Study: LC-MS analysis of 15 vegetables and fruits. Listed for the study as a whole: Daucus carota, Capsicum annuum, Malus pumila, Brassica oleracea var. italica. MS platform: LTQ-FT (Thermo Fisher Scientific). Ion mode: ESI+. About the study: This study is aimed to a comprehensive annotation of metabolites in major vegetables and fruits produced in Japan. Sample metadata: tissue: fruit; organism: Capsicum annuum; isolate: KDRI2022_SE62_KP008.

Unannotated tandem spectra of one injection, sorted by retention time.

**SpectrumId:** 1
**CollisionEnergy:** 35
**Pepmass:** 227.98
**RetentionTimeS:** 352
  142.82/0.011
  182.11/0.020
  186.90/1.000
  190.96/0.013
  192.15/0.013
  204.73/0.015
  210.16/0.060
  211.06/0.012
$$$$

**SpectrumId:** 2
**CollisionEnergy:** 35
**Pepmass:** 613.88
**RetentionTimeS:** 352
  306.30/0.392
  356.12/0.401
  411.21/0.893
  415.40/0.946
  455.45/0.334
  456.59/0.351
  466.23/0.622
  473.38/0.360
  501.85/0.459
  506.35/0.376
  526.03/0.336
  567.83/0.442
  569.37/0.389
  570.57/0.946
  595.77/1.000
  597.41/0.808
  598.81/0.586
  602.82/0.602
$$$$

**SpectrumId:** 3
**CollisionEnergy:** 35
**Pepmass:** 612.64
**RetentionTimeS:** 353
  177.01/0.298
  225.15/0.510
  287.19/0.428
  305.49/0.412
  357.30/0.495
  372.73/0.430
  403.41/0.424
  418.65/0.546
  462.86/0.300
  491.71/0.326
  564.76/0.482
  568.55/0.425
  569.27/0.623
  573.16/1.000
  573.78/0.438
  577.10/0.594
  595.32/0.519
  596.53/0.736
$$$$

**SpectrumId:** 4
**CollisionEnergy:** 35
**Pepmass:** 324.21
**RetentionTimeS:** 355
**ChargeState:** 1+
  211.99/0.019
  213.10/0.038
  268.13/0.362
  269.19/1.000
  283.55/0.023
  307.14/0.041
$$$$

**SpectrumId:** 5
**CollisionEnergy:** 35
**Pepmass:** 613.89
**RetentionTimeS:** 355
  199.07/0.247
  299.79/0.406
  305.12/0.394
  308.39/0.244
  328.22/0.321
  371.55/0.393
  374.14/0.318
  419.04/0.279
  443.47/0.734
  483.36/0.292
  484.16/0.473
  506.52/0.243
  550.28/0.344
  551.60/0.469
  568.53/0.204
  569.36/0.292
  596.44/1.000
  598.88/0.235
$$$$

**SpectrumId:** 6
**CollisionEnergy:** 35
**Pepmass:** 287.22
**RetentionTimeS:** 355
  124.85/0.086
  148.89/0.140
  159.20/0.145
  160.93/0.171
  163.10/0.126
  177.11/0.109
  199.05/0.182
  205.19/0.076
  223.02/0.084
  224.73/0.289
  226.80/0.106
  230.94/0.138
  240.96/0.163
  245.44/0.087
  246.08/0.282
  259.11/0.080
  269.19/1.000
  277.84/0.076
$$$$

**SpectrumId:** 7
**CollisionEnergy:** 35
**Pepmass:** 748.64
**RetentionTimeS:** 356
  327.07/0.157
  464.53/1.000
  504.52/0.170
  702.54/0.298
  718.68/0.389
  730.55/0.479
  739.76/0.642
$$$$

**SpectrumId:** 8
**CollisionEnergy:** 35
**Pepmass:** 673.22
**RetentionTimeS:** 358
  283.17/0.593
  315.38/0.373
  324.33/0.197
  375.33/0.571
  419.56/0.212
  489.64/0.277
  514.43/0.343
  618.12/0.390
  628.20/0.324
  649.18/1.000
  655.71/0.389
  673.53/0.246
$$$$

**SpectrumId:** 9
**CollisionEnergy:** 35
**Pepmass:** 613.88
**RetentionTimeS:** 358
  243.09/0.096
  245.28/0.220
  249.13/0.117
  299.98/0.150
  315.59/0.561
  323.15/0.218
  355.14/0.112
  356.03/0.138
  357.04/0.090
  415.30/0.226
  455.26/0.124
  483.12/0.136
  484.27/0.090
  534.84/0.253
  569.38/0.116
  595.33/0.271
  596.51/1.000
  597.22/0.204
$$$$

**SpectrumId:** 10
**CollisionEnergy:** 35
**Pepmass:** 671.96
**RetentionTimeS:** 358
  308.81/0.379
  359.16/0.078
  417.44/0.125
  421.32/0.132
  513.16/0.348
  540.30/0.112
  546.98/0.398
  567.19/1.000
  576.95/0.071
  613.70/0.156
  625.72/0.141
  629.45/0.179
  644.56/0.171
  653.29/0.235
  653.97/0.721
  654.80/0.356
  657.18/0.079
$$$$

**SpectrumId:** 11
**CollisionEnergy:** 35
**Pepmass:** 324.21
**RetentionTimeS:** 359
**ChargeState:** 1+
  212.01/0.011
  213.01/0.034
  268.09/0.402
  269.10/1.000
  283.00/0.015
  306.96/0.021
$$$$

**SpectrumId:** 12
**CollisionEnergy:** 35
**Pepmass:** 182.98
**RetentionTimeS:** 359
  104.95/0.017
  122.83/0.010
  141.77/1.000
  159.65/0.020
  164.95/0.020
$$$$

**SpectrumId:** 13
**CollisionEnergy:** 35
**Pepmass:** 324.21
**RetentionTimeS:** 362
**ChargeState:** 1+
  212.12/0.012
  213.09/0.028
  268.16/0.278
  269.16/1.000
  306.66/0.027
  307.67/0.011
$$$$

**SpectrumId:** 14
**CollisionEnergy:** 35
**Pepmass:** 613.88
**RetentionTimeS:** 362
  264.82/0.285
  305.22/0.342
  357.44/0.206
  384.90/0.172
  397.50/0.536
  399.58/0.333
  425.40/0.206
  455.35/1.000
  464.45/0.172
  484.20/0.842
  515.34/0.388
  525.61/0.341
  566.50/0.161
  567.65/0.199
  576.79/0.115
  584.49/0.452
  596.37/0.195
  613.49/0.341
$$$$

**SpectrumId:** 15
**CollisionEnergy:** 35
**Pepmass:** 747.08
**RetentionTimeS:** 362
  512.59/0.241
  574.25/0.284
  622.62/0.466
  672.90/0.754
  682.71/0.470
  699.24/1.000
  703.72/0.290
  706.76/0.523
  725.74/0.687
  728.76/0.259
  729.49/0.127
  737.01/0.748
  739.24/0.599
  743.93/0.520
$$$$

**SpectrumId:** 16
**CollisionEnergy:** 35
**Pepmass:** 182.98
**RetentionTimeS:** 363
  104.86/0.019
  122.90/0.010
  141.81/1.000
  159.80/0.019
  164.92/0.022
$$$$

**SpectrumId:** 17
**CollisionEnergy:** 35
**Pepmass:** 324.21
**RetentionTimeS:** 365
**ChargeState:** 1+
  212.03/0.028
  268.12/1.000
$$$$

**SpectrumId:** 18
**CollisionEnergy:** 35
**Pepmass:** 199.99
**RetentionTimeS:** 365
  69.86/0.013
  82.96/0.014
  97.87/0.012
  158.89/1.000
  176.80/0.022
  181.89/0.052
$$$$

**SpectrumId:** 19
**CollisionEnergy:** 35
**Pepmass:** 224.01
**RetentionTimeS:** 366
  96.73/0.029
  117.79/0.019
  151.66/0.041
  163.97/0.049
  175.93/0.022
  177.93/0.035
  179.94/0.060
  182.24/0.042
  182.94/1.000
  188.09/0.027
  194.75/0.024
  196.11/0.089
  200.74/0.068
  204.02/0.037
  205.97/0.437
  207.16/0.153
  207.94/0.237
  209.98/0.069
$$$$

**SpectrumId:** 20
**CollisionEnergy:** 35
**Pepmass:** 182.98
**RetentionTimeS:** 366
  104.83/0.016
  122.93/0.011
  141.77/1.000
  159.80/0.016
  164.92/0.018
$$$$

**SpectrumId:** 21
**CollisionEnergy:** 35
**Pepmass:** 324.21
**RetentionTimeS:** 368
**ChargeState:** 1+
  212.06/0.034
  268.10/1.000
$$$$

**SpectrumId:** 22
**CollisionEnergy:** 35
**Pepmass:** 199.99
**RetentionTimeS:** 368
  82.95/0.010
  83.91/0.015
  96.98/0.011
  97.89/0.013
  99.83/0.010
  107.99/0.010
  112.02/0.013
  158.92/1.000
  176.80/0.020
  182.00/0.031
$$$$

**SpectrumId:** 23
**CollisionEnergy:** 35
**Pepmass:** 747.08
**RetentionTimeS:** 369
  634.20/0.506
  651.89/1.000
  691.63/0.956
  710.99/0.823
  732.68/0.952
$$$$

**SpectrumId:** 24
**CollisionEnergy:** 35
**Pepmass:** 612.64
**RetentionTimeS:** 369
  221.25/0.198
  303.74/0.185
  305.47/0.140
  314.92/0.281
  323.20/0.117
  357.01/0.398
  359.03/0.117
  400.46/0.125
  401.38/0.125
  452.97/0.223
  514.62/0.174
  565.99/0.436
  567.88/0.375
  569.00/0.179
  571.68/0.392
  576.65/0.337
  589.22/0.214
  594.62/1.000
$$$$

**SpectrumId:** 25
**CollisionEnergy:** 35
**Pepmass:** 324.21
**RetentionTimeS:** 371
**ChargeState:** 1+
  212.04/0.029
  268.13/1.000
$$$$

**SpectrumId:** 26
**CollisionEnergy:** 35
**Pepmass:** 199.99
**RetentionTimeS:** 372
  97.96/0.012
  106.99/0.010
  108.06/0.012
  111.96/0.013
  121.99/0.010
  158.88/1.000
  164.03/0.011
  176.88/0.029
  182.08/0.060
$$$$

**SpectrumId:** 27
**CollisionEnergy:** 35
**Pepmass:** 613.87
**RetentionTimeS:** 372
  220.87/0.324
  305.46/0.250
  349.17/0.625
  355.79/1.000
  357.07/0.209
  387.06/0.320
  397.16/0.158
  398.84/0.396
  399.93/0.113
  455.15/0.570
  464.00/0.133
  484.20/0.483
  517.99/0.345
  577.92/0.161
  583.57/0.323
  595.54/0.433
  596.15/0.717
  613.65/0.270
$$$$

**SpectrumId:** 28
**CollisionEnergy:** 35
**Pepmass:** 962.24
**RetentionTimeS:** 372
  903.56/1.000
  910.55/0.326
  916.67/0.484
$$$$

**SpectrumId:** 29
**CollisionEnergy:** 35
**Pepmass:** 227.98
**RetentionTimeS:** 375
  164.10/0.012
  171.20/0.010
  181.93/0.011
  186.85/1.000
  194.10/0.010
  199.98/0.036
  204.67/0.034
  209.13/0.014
  210.06/0.046
$$$$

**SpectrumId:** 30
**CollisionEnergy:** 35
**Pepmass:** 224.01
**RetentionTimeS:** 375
  106.72/0.020
  144.98/0.017
  149.99/0.020
  152.10/0.019
  153.04/0.028
  160.09/0.030
  163.61/0.022
  168.15/0.030
  177.99/0.049
  179.77/0.070
  182.82/1.000
  196.01/0.032
  199.77/0.021
  200.86/0.056
  205.93/0.416
  207.00/0.117
  208.05/0.358
  209.96/0.029
$$$$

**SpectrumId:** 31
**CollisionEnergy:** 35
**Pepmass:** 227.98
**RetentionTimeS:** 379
  136.06/0.010
  182.06/0.030
  185.10/0.015
  186.78/1.000
  193.20/0.013
  200.10/0.014
  204.86/0.014
  209.23/0.013
  210.05/0.051
$$$$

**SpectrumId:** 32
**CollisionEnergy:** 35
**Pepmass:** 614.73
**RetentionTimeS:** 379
  271.10/0.508
  299.08/0.136
  307.45/0.319
  314.81/0.179
  323.17/0.649
  349.09/0.204
  350.50/0.387
  357.19/0.322
  358.19/0.230
  371.19/0.349
  399.43/0.309
  465.32/0.452
  475.39/0.372
  493.28/0.322
  509.62/0.689
  576.26/0.272
  596.95/1.000
$$$$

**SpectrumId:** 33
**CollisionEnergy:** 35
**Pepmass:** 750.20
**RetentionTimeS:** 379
  632.71/0.324
  670.88/0.807
  688.35/0.828
  689.58/1.000
  691.74/0.165
  730.24/0.656
  731.91/0.386
$$$$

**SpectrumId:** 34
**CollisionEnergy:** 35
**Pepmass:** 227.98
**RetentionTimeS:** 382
  156.82/0.010
  181.92/0.023
  186.79/1.000
  191.15/0.022
  192.25/0.014
  200.14/0.028
  205.00/0.024
  209.06/0.020
  210.03/0.065
  211.03/0.022
$$$$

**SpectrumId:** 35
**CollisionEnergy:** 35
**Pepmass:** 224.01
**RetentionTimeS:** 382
  110.08/0.022
  122.98/0.021
  145.99/0.045
  152.31/0.021
  153.08/0.085
  154.01/0.022
  165.05/0.035
  167.81/0.072
  177.79/0.055
  182.86/1.000
  193.15/0.029
  195.24/0.026
  196.11/0.065
  200.85/0.061
  205.98/0.387
  207.29/0.190
  208.12/0.285
  209.83/0.038
$$$$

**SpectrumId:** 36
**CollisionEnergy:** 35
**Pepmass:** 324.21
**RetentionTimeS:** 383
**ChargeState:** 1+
  211.93/0.023
  213.10/0.029
  268.09/0.362
  269.21/1.000
  283.17/0.013
  283.79/0.027
  307.03/0.019
  308.27/0.012
$$$$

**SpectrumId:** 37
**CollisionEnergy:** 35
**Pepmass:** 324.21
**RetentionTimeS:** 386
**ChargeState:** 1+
  212.08/0.020
  213.12/0.026
  268.14/0.305
  269.14/1.000
  279.23/0.013
  283.60/0.021
  306.95/0.028
$$$$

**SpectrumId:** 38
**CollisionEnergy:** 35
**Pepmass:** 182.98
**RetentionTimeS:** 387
  104.81/0.019
  141.85/1.000
  159.77/0.016
  164.94/0.022
$$$$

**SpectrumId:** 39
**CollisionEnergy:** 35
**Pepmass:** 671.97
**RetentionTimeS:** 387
  215.32/0.369
  297.05/0.149
  374.34/0.063
  390.21/0.173
  455.21/0.317
  463.15/0.453
  567.19/0.890
  568.47/0.181
  608.46/0.242
  623.32/0.186
  629.14/0.734
  630.76/0.105
  640.91/0.493
  649.13/0.326
  653.76/1.000
  654.63/0.450
  667.56/0.531
$$$$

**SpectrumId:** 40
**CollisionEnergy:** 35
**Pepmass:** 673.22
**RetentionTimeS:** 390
  220.78/0.258
  280.95/0.187
  293.24/0.298
  316.89/0.159
  322.97/0.382
  325.26/0.284
  394.43/0.260
  411.60/0.215
  469.14/0.425
  488.94/0.428
  528.52/0.372
  568.37/0.273
  591.60/0.131
  592.93/0.439
  654.73/0.795
  655.74/0.145
  669.82/1.000
$$$$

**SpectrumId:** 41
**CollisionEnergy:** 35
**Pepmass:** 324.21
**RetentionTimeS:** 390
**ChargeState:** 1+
  213.05/0.020
  268.14/0.286
  269.11/1.000
  283.37/0.020
  284.10/0.015
  289.05/0.017
  307.04/0.032
  308.23/0.010
$$$$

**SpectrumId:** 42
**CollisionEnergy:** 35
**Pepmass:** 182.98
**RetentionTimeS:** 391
  104.92/0.015
  141.78/1.000
  159.69/0.016
  164.93/0.026
$$$$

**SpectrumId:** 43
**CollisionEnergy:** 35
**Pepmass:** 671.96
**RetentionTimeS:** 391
  235.03/0.182
  257.41/0.161
  264.97/0.259
  309.49/0.218
  357.95/0.274
  411.30/0.135
  462.82/0.152
  536.81/0.144
  567.13/1.000
  627.42/0.089
  630.70/0.644
  650.93/0.148
  653.38/0.107
  655.91/0.072
$$$$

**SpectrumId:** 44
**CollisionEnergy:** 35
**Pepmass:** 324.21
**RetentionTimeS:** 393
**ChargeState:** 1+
  212.03/0.031
  268.14/1.000
$$$$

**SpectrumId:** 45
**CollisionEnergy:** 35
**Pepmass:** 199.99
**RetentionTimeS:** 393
  121.92/0.014
  154.00/0.010
  158.83/1.000
  164.05/0.012
  176.71/0.020
  182.11/0.038
$$$$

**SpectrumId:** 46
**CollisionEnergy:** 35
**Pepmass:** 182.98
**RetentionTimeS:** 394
  104.91/0.014
  141.87/1.000
  159.69/0.017
  164.98/0.023
$$$$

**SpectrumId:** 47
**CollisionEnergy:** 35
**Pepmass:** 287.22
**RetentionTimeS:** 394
  111.04/0.109
  160.96/0.242
  173.13/0.130
  175.22/0.092
  188.96/0.154
  198.85/0.356
  203.86/0.115
  211.24/0.104
  213.13/0.098
  223.03/0.162
  225.00/0.341
  227.09/0.091
  231.05/0.246
  241.08/0.090
  245.82/0.630
  246.73/0.091
  269.10/1.000
  269.98/0.183
$$$$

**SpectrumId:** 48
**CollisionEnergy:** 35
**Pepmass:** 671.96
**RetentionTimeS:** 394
  371.36/0.158
  463.07/1.000
  509.36/0.076
  531.11/0.069
  567.35/0.121
  596.05/0.148
  626.47/0.180
  635.14/0.484
  643.79/0.055
  653.53/0.115
  654.67/0.170
  655.61/0.101
$$$$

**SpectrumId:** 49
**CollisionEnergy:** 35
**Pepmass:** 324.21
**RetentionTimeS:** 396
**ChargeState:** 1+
  211.98/0.034
  268.11/1.000
$$$$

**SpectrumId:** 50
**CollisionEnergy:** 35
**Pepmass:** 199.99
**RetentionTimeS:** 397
  82.96/0.010
  83.82/0.014
  122.06/0.011
  158.81/1.000
  171.95/0.016
  176.80/0.018
  181.99/0.044
$$$$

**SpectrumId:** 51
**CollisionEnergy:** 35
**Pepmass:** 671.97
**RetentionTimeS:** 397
  265.37/0.263
  288.17/0.139
  340.11/0.311
  455.22/0.218
  463.07/0.168
  471.06/0.102
  489.39/0.126
  567.01/0.090
  625.57/0.090
  627.79/0.778
  640.62/0.533
  654.37/0.350
  659.47/1.000
$$$$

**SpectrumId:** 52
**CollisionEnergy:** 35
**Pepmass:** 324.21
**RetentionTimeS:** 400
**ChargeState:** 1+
  212.08/0.035
  268.15/1.000
$$$$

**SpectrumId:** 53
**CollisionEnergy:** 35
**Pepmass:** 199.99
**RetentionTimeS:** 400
  94.92/0.021
  107.92/0.016
  121.96/0.019
  158.80/1.000
  171.88/0.012
  176.73/0.025
  181.13/0.014
  181.96/0.075
$$$$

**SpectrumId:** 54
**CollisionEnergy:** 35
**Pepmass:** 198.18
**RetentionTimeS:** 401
  68.88/0.386
  78.85/0.277
  80.80/0.403
  82.83/1.000
  85.89/0.199
  92.85/0.299
  94.93/0.615
  96.89/0.946
  99.66/0.228
  106.92/0.582
  110.97/0.349
  113.96/0.404
  120.92/0.528
  124.91/0.180
  128.03/0.326
  156.89/0.166
  179.99/0.256
  181.02/0.160
$$$$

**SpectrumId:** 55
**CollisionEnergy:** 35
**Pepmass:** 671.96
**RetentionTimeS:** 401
  227.04/0.123
  293.26/0.324
  315.20/0.429
  323.52/0.302
  415.44/0.269
  429.21/0.199
  539.39/0.091
  624.77/1.000
  625.80/0.318
  628.94/0.331
  652.94/0.397
  654.54/0.674
  655.43/0.309
$$$$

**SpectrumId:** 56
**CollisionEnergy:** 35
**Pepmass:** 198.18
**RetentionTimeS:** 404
  66.85/0.187
  68.80/0.530
  70.84/0.164
  78.97/0.207
  80.87/0.565
  82.85/0.989
  85.93/0.171
  92.88/0.422
  94.94/0.476
  96.87/1.000
  99.98/0.355
  106.89/0.581
  109.00/0.217
  111.00/0.425
  114.05/0.328
  121.02/0.516
  127.97/0.249
  180.00/0.373
$$$$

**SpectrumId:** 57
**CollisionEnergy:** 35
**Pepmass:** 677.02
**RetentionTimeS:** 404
  600.30/0.101
  618.28/0.580
  633.48/0.273
  635.46/0.741
  654.64/1.000
  659.01/0.596
  663.00/0.205
$$$$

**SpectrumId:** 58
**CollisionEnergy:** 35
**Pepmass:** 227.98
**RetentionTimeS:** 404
  95.07/0.015
  182.00/0.023
  186.82/1.000
  200.01/0.015
  204.84/0.019
  210.02/0.050
$$$$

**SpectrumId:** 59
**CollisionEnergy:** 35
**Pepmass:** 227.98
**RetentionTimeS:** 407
  171.10/0.021
  181.15/0.011
  181.96/0.025
  185.71/0.018
  186.82/1.000
  192.12/0.016
  210.00/0.049
  211.21/0.012
$$$$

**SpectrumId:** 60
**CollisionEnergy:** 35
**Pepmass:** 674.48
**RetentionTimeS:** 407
  612.64/0.249
  615.67/0.176
  633.57/0.629
  655.59/0.334
  657.10/1.000
$$$$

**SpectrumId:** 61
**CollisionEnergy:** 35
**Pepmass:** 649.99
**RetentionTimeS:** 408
  403.40/0.648
  505.95/0.681
  520.22/0.729
  575.74/0.896
  591.24/1.000
  601.87/0.301
  616.56/0.445
  632.05/0.739
$$$$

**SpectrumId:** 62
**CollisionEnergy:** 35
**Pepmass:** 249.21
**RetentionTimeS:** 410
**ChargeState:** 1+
  100.81/0.089
  114.84/0.351
  116.91/0.176
  172.91/1.000
  174.99/0.080
  177.91/0.012
  189.02/0.031
  190.92/0.023
  193.09/0.045
  202.99/0.072
  204.97/0.019
  207.19/0.020
  207.92/0.038
  213.00/0.013
  221.04/0.048
  228.75/0.012
  230.96/0.143
  239.82/0.018
$$$$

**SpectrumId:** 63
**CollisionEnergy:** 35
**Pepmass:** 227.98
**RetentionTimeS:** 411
  130.10/0.011
  153.84/0.012
  164.19/0.012
  170.03/0.011
  181.93/0.023
  183.95/0.015
  186.83/1.000
  191.96/0.011
  193.17/0.017
  199.89/0.017
  204.64/0.014
  209.13/0.013
  210.10/0.062
$$$$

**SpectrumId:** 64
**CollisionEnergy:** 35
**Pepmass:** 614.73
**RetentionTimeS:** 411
  307.43/0.055
  333.20/0.094
  438.18/0.095
  457.20/0.143
  509.88/0.214
  567.86/0.193
  578.34/0.222
  579.42/0.061
  584.33/1.000
  587.52/0.298
  596.42/0.401
  597.30/0.160
  605.99/0.245
$$$$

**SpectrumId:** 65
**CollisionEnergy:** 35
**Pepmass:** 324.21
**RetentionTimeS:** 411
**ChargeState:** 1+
  212.12/0.016
  213.12/0.031
  268.18/0.336
  269.15/1.000
  283.30/0.018
  307.12/0.031
  308.44/0.012
$$$$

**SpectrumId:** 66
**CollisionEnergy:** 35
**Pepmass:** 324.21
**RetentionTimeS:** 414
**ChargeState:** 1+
  212.28/0.032
  213.05/0.039
  268.09/0.363
  269.10/1.000
  283.07/0.012
  283.69/0.010
  307.02/0.026
  308.33/0.020
$$$$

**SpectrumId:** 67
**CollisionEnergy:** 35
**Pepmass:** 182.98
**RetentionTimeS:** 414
  104.91/0.018
  141.79/1.000
  159.75/0.015
  165.00/0.024
$$$$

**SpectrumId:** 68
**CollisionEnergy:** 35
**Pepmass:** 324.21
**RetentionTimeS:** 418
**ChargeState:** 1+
  212.22/0.018
  213.12/0.029
  268.20/0.465
  269.14/1.000
  279.26/0.014
  282.91/0.011
  284.08/0.018
  307.27/0.019
  308.41/0.012
$$$$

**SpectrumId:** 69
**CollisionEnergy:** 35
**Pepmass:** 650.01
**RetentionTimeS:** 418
  309.58/0.521
  353.29/0.705
  499.15/0.193
  592.46/1.000
  604.92/0.451
  633.17/0.243
  635.55/0.814
  650.37/0.721
$$$$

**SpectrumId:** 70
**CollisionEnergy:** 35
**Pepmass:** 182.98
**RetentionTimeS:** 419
  104.95/0.018
  122.98/0.013
  141.82/1.000
  159.65/0.015
  164.95/0.019
$$$$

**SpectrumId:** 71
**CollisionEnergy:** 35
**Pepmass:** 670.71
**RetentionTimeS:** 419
  313.59/0.363
  529.03/1.000
  576.78/0.143
  610.16/0.093
  625.56/0.483
  653.03/0.303
  658.01/0.195
$$$$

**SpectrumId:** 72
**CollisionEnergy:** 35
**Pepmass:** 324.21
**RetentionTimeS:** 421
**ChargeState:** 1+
  212.12/0.030
  268.14/1.000
$$$$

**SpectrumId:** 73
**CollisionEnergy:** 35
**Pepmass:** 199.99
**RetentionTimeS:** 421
  93.87/0.013
  96.86/0.015
  110.89/0.020
  111.90/0.018
  135.94/0.010
  158.80/1.000
  171.72/0.018
  176.78/0.015
  181.95/0.059
  188.00/0.011
$$$$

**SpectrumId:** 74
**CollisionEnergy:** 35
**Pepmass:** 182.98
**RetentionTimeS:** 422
  104.89/0.018
  141.79/1.000
  159.73/0.020
  164.93/0.024
$$$$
